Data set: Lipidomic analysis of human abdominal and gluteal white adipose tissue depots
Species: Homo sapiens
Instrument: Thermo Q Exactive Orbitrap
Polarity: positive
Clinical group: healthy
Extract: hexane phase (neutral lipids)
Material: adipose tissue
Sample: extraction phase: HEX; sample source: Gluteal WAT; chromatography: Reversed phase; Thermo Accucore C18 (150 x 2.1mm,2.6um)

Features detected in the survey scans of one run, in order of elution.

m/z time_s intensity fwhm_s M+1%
345.264 233 5.5e4 27 -
336.129 233 5.3e4 16 -
482.857 233 5.3e4 11 -
375.322 236 3.7e5 174 20
350.327 236 3.2e5 123 19
346.881 236 9.7e4 437 -
378.359 236 7.3e4 96 -
304.896 236 7.0e4 230 -
280.163 236 6.3e4 29 -
682.365 238 3.1e5 179 -
256.264 238 2.6e5 16 -
476.308 238 8.5e4 48 -
453.344 238 8.0e4 211 -
391.343 238 6.6e4 16 -
399.179 241 5.7e5 339 -
298.347 241 2.4e5 131 -
460.294 241 5.8e4 128 -
342.374 241 5.5e4 32 -
358.369 244 6.0e5 96 26
300.290 244 5.2e5 514 22
313.366 244 1.2e5 514 -
429.262 244 7.5e4 83 -
356.279 244 5.6e4 16 -
780.637 244 5.4e4 67 -
554.177 246 9.3e5 21 46
371.102 246 2.7e5 21 -
582.209 246 1.2e5 16 -
537.151 246 9.7e4 13 -
415.107 246 7.2e4 160 -
306.243 246 6.3e4 190 -
337.274 246 6.1e4 203 -
371.280 246 5.6e4 16 -
384.208 249 9.3e5 517 -
518.370 249 2.7e5 11 -
546.402 249 2.4e5 13 -
584.474 249 1.6e5 200 -
683.368 249 1.2e5 176 -
733.520 249 9.3e4 80 -
408.286 249 7.9e4 187 -
532.386 249 7.3e4 75 -
340.358 249 7.1e4 56 -
317.116 249 6.8e4 75 -
602.445 249 6.2e4 13 -
430.390 252 5.3e5 29 -
491.113 252 8.0e4 176 -
261.222 252 6.0e4 21 -
288.923 254 5.5e5 792 -
711.506 254 1.2e5 88 74
369.385 254 6.7e4 21 -
372.067 254 6.4e4 45 -
352.247 257 2.1e5 453 -
400.182 257 1.2e5 323 -
497.425 257 9.5e4 128 -
541.451 257 7.7e4 83 -
466.412 257 7.3e4 11 -
407.284 260 5.0e5 328 -
452.396 260 3.6e5 142 29
689.494 260 1.7e5 94 76
659.289 260 9.1e4 171 -
740.604 260 6.5e4 35 -
314.342 260 6.3e4 24 -
368.220 262 1.1e5 134 -
373.900 262 8.7e4 235 -
315.273 262 6.1e4 211 -
408.369 265 4.3e5 61 22
645.467 265 3.1e5 77 64
667.480 265 2.1e5 96 82
393.291 265 1.7e5 19 -
618.350 265 6.7e4 45 -
579.428 268 4.6e5 93 62
504.325 268 4.2e5 8 -
601.441 268 4.1e5 88 58
623.454 268 3.5e5 104 72
563.070 268 1.5e5 91 -
391.342 268 1.3e5 16 -
400.379 268 8.4e4 16 -
302.233 268 7.2e4 32 -
592.421 270 8.7e4 32 -
379.857 270 6.5e4 48 -
294.207 270 6.0e4 19 -
347.316 273 2.4e5 13 -
458.421 273 2.4e5 16 -
270.280 273 1.7e5 86 -
385.211 273 1.4e5 501 -
284.870 273 1.4e5 552 -
422.385 273 8.4e4 45 -
586.542 273 8.3e4 235 -
668.548 273 7.1e4 29 -
470.853 273 6.5e4 24 -
391.830 273 6.0e4 64 -
364.343 275 4.2e5 16 -
385.235 275 1.1e5 69 -
528.427 275 8.3e4 32 -
768.706 275 7.3e4 214 -
452.338 275 6.8e4 61 -
768.636 275 6.5e4 27 -
644.495 275 6.1e4 32 -
557.415 278 4.1e5 104 66
282.280 278 1.3e5 122 -
592.755 278 8.8e4 37 -
793.676 278 5.9e4 48 -
535.402 281 4.1e5 115 62
303.290 281 3.3e5 13 -
325.272 281 1.7e5 13 -
513.389 283 3.8e5 96 60
363.293 283 2.7e5 112 -
791.562 283 2.0e5 72 -
577.746 283 1.2e5 77 -
431.385 283 1.1e5 59 -
749.040 283 9.1e4 24 -
545.462 283 8.3e4 86 -
499.080 283 8.0e4 86 -
964.716 283 7.7e4 16 -
385.276 283 6.9e4 51 -
325.201 283 6.8e4 19 -
725.522 286 8.1e5 72 -
491.376 286 3.3e5 115 60
476.360 286 9.1e4 160 -
270.316 286 8.8e4 158 -
834.756 286 6.4e4 243 -
519.713 289 1.1e5 64 -
302.145 289 8.6e4 45 -
920.689 289 7.7e4 69 -
469.363 292 2.2e5 88 58
326.306 292 2.1e5 11 -
356.279 292 1.4e5 21 -
876.664 292 1.1e5 80 -
534.387 292 9.7e4 59 -
363.252 294 2.2e5 13 -
408.309 294 1.5e5 101 -
578.080 294 1.0e5 80 -
362.299 297 9.1e5 16 46
723.590 297 4.6e5 19 -
519.375 297 3.7e5 16 -
563.405 297 1.4e5 75 -
832.637 297 1.4e5 96 -
414.184 297 1.1e5 514 -
727.027 297 1.1e5 77 -
396.368 297 7.6e4 24 -
415.106 297 7.3e4 27 -
358.151 297 7.3e4 200 -
592.421 297 7.3e4 16 -
340.285 300 3.8e5 11 -
705.014 300 1.9e5 48 -
548.394 300 1.8e5 61 100
504.369 300 1.6e5 56 -
813.575 300 1.4e5 77 91
788.611 300 1.4e5 91 -
836.090 300 1.0e5 13 -
322.187 300 7.7e4 182 -
532.386 300 6.7e4 40 -
837.774 300 6.6e4 21 -
458.421 302 5.3e5 16 31
533.719 302 2.2e5 83 67
792.063 302 2.1e5 64 56
519.044 302 1.9e5 80 -
340.394 305 4.6e5 117 24
769.548 305 4.0e5 75 85
395.389 305 1.3e5 19 -
412.416 305 1.0e5 16 -
358.855 305 7.9e4 29 -
663.455 305 7.6e4 21 -
504.703 308 1.3e5 69 -
726.024 310 5.9e5 80 57
747.535 310 5.5e5 77 74
317.305 310 1.5e5 37 -
700.558 310 1.3e5 64 -
1168.852 310 1.2e5 64 -
515.893 310 8.6e4 21 -
628.196 313 1.5e6 16 56
703.509 313 1.1e6 75 80
744.585 313 1.4e5 91 -
371.102 313 1.3e5 75 -
483.844 313 1.1e5 40 -
378.358 313 1.1e5 45 -
357.301 313 8.7e4 29 -
766.693 313 7.7e4 265 -
476.308 313 6.8e4 19 -
681.496 316 1.4e6 75 78
444.442 316 7.4e5 29 28
656.530 316 1.3e5 59 -
493.123 316 1.0e5 29 -
268.212 316 6.7e4 19 -
659.483 318 1.7e6 72 76
424.898 318 1.5e5 514 -
504.390 318 1.5e5 443 -
612.505 318 1.2e5 91 -
725.614 318 8.7e4 19 -
638.473 321 6.1e5 72 -
310.311 321 3.9e5 13 -
512.468 321 2.3e5 11 -
1124.827 321 1.6e5 61 57
568.479 321 1.2e5 98 -
1081.804 321 1.1e5 56 -
907.777 321 9.1e4 27 -
527.404 323 1.8e6 64 59
638.974 323 1.6e5 83 -
341.233 323 7.2e4 21 -
328.321 326 2.0e5 64 -
524.453 326 1.4e5 85 -
371.327 326 8.6e4 205 -
955.592 329 1.6e6 16 -
505.893 329 8.3e5 64 10
992.747 329 3.2e5 58 -
314.147 329 9.3e4 158 -
803.545 331 9.1e5 13 49
422.327 331 8.5e5 50 29
454.294 331 6.2e5 24 28
461.364 331 5.4e5 64 55
261.149 331 2.1e5 26 -
480.427 331 1.5e5 90 -
481.256 331 1.4e5 16 -
473.325 331 1.3e5 13 -
480.369 331 1.0e5 40 -
375.347 331 9.1e4 27 -
456.142 331 8.1e4 227 -
575.504 331 7.3e4 37 -
279.160 334 1.5e6 56 20
483.378 334 9.5e5 64 55
540.428 334 7.3e5 11 -
948.721 334 3.7e5 61 47
450.359 334 3.0e5 69 -
391.264 334 1.5e5 24 -
845.613 334 1.4e5 19 -
840.657 334 1.3e5 21 -
294.241 334 1.0e5 53 -
414.869 334 9.7e4 107 -
507.368 334 8.3e4 27 -
894.808 334 7.9e4 19 -
458.421 337 5.6e5 13 -
510.453 337 2.1e5 11 -
1080.800 337 1.8e5 64 -
544.423 337 9.6e4 251 -
257.100 337 8.1e4 98 -
554.479 339 7.9e5 13 32
904.695 339 4.8e5 64 45
477.333 339 4.3e5 61 -
528.408 339 3.3e5 69 41
1036.774 339 2.8e5 56 60
550.922 339 1.4e5 72 -
479.179 339 1.1e5 51 -
415.106 339 9.8e4 93 -
373.900 339 8.7e4 120 -
259.191 342 1.8e6 11 -
402.358 342 1.4e6 11 -
783.576 342 1.1e6 11 55
860.668 342 5.6e5 59 62
430.390 342 3.6e5 11 -
773.619 342 2.4e5 53 44
436.400 342 2.3e5 19 -
289.274 342 9.3e4 29 -
550.390 345 1.8e6 8 38
505.391 345 1.5e6 66 21
451.319 345 5.3e5 13 -
473.301 345 2.4e5 11 -
993.750 345 1.8e5 58 -
405.301 345 1.1e5 43 -
519.360 345 1.1e5 48 -
334.876 345 1.1e5 475 -
545.461 345 9.5e4 58 -
919.816 345 7.6e4 29 -
816.642 347 5.7e5 56 44
386.400 347 1.5e5 37 -
392.374 350 2.9e5 16 -
484.381 350 2.8e5 53 -
478.179 350 2.5e5 59 -
298.311 350 2.2e5 27 -
368.220 350 8.7e4 35 -
932.626 353 5.4e5 8 52
937.582 353 3.6e5 8 51
829.618 353 3.3e5 21 51
824.663 353 2.7e5 24 50
302.145 353 8.4e4 43 -
772.616 355 5.2e5 59 -
490.346 355 1.1e5 40 -
427.283 355 1.0e5 32 -
728.589 358 5.3e5 53 45
346.311 358 2.9e5 11 -
253.180 358 9.2e4 88 -
916.797 358 6.9e4 38 -
476.330 361 1.4e6 61 -
338.342 361 9.0e5 11 -
640.537 361 4.2e5 51 -
459.303 363 8.9e5 61 32
684.563 363 4.3e5 54 39
538.146 363 1.7e5 27 -
504.361 366 1.3e6 59 29
481.285 366 5.0e5 56 34
497.259 366 1.5e5 61 -
364.358 366 1.4e5 22 -
262.888 366 7.3e4 32 -
372.137 369 1.2e5 501 -
441.888 369 9.4e4 450 -
457.272 372 5.5e5 48 31
641.540 372 1.4e5 53 -
322.187 372 8.2e4 43 -
476.354 374 4.0e5 11 -
371.327 374 8.0e4 72 -
376.315 377 7.6e5 13 44
751.622 377 3.7e5 24 -
354.301 377 3.3e5 13 55
307.857 377 1.1e5 461 -
458.349 377 7.4e4 54 -
464.375 380 1.5e6 51 31
565.406 380 8.7e5 13 -
801.554 380 4.3e5 11 -
596.511 380 3.8e5 53 38
454.463 380 8.3e4 19 -
656.510 382 1.2e5 29 -
552.485 385 3.9e5 54 32
324.327 385 1.6e5 56 -
546.438 385 9.9e4 61 -
571.461 385 9.6e4 277 -
293.175 385 8.9e4 59 -
661.467 385 8.2e4 13 -
552.394 385 7.2e4 16 -
525.312 388 1.7e6 8 -
388.255 388 1.3e5 729 -
421.322 388 1.1e5 35 -
683.368 388 1.1e5 51 -
551.394 388 1.1e5 21 -
598.446 388 8.0e4 136 -
399.348 388 8.0e4 43 -
294.879 388 8.0e4 62 -
325.238 388 6.3e4 19 -
450.338 390 1.0e6 8 35
472.320 390 6.2e5 8 -
356.910 390 1.8e5 549 -
302.233 390 7.2e4 24 -
508.458 393 3.7e5 53 -
294.241 393 1.3e5 69 -
386.400 393 1.2e5 19 -
259.133 393 9.7e4 77 -
417.804 393 8.9e4 51 -
407.314 393 8.7e4 27 -
716.531 393 8.0e4 19 -
834.757 393 7.1e4 24 -
554.443 395 4.7e5 8 -
470.422 395 1.0e5 40 -
447.384 398 3.0e5 13 -
881.760 398 1.5e5 72 56
257.100 398 1.1e5 106 -
656.583 398 8.3e4 48 -
312.327 401 1.8e6 19 20
518.434 401 1.9e5 40 -
503.415 401 1.2e5 50 -
385.874 401 9.8e4 296 -
365.278 401 9.4e4 53 -
674.413 401 7.4e4 40 -
266.173 403 2.4e5 61 -
509.462 403 1.2e5 45 -
272.945 406 8.3e4 19 -
257.190 406 7.8e4 82 -
308.280 406 7.0e4 35 -
377.328 406 6.6e4 27 -
321.241 406 6.2e4 29 -
338.342 409 1.2e6 13 21
478.390 409 1.2e6 53 33
471.288 409 4.2e5 32 30
360.325 409 2.6e5 11 -
400.416 409 1.3e5 24 -
659.289 409 1.2e5 61 -
411.120 409 8.4e4 40 -
356.289 409 7.9e4 16 -
370.129 409 7.9e4 98 -
251.001 409 6.6e4 50 -
454.866 409 6.5e4 29 -
342.374 409 6.4e4 32 -
315.273 409 6.2e4 24 -
971.754 411 1.7e5 37 -
371.102 411 1.5e5 37 -
966.798 411 8.7e4 35 -
267.232 411 8.4e4 231 -
638.474 411 8.4e4 19 -
426.395 411 8.3e4 13 -
453.863 411 7.6e4 226 -
507.139 411 7.4e4 74 -
558.438 411 7.4e4 40 -
585.530 411 7.1e4 45 -
782.651 411 6.3e4 24 -
552.198 414 1.1e6 29 46
509.325 414 1.0e6 40 29
327.254 414 9.5e5 45 19
502.412 414 3.8e5 64 -
561.339 414 1.0e5 27 -
880.827 414 7.8e4 37 -
269.175 414 6.7e4 21 -
261.222 414 6.0e4 13 -
464.432 417 3.4e5 48 30
326.342 417 3.3e5 56 -
460.365 417 1.8e5 288 -
906.777 417 8.2e4 48 -
427.847 417 7.7e4 59 -
445.333 419 2.0e5 27 -
612.165 419 1.8e5 27 45
467.315 419 1.5e5 27 -
436.872 419 1.2e5 325 -
879.747 419 8.4e4 59 -
417.804 419 7.9e4 130 -
325.201 419 7.3e4 75 -
